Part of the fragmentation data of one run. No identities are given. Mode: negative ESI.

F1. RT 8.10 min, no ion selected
241.2000|100

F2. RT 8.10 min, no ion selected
241.0000|100

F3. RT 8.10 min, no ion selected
255.2000|100

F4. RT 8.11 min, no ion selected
255.2000|100

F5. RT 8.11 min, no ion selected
255.2000|100

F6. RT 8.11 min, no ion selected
255.2000|100

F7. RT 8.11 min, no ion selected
288.2900|100

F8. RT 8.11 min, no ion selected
241.2000|100

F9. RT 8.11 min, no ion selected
241.0000|100

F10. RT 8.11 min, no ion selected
255.2000|100

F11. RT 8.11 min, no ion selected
255.2000|100

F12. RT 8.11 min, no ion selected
255.2000|100

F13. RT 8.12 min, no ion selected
255.2000|100

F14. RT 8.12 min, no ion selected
288.2900|100

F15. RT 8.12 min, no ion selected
241.2000|100

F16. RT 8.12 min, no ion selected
241.0000|100

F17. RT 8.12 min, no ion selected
255.2000|100

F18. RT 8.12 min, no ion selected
255.2000|100

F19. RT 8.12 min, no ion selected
255.2000|100

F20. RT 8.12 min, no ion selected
255.2000|100

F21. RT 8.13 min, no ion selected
288.2900|100

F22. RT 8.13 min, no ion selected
241.2000|100

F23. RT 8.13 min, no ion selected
241.0000|100

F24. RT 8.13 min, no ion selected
255.2000|100

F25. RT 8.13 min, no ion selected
255.2000|100

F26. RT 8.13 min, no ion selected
255.2000|100

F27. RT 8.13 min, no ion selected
255.2000|100

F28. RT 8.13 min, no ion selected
288.2900|100

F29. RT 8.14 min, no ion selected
241.2000|100

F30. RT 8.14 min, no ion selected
241.0000|100

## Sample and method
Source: Mus musculus
Acquired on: Agilent 6460 QQQ
Preparation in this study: Liver extracted with 80% methanol; condensates separated by centrifugation; fractions methanol-extracted, reconstituted in 70% acetonitrile, spiked with SPLASH LIPIDOMIX; C18 reversed-phase LC, Agilent 6460 QQQ targeted.
Method: standard dilution 1 in 20
Material: liver metabolite extract with MED1 condensates
Extract: no heat step
Metabolite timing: added before incubation
Fraction: input
Treatment: MED1 low-complexity domain with 150 nM RNA
Project: Biomolecular condensates create phospholipid-enriched microenvironments (Part 6)
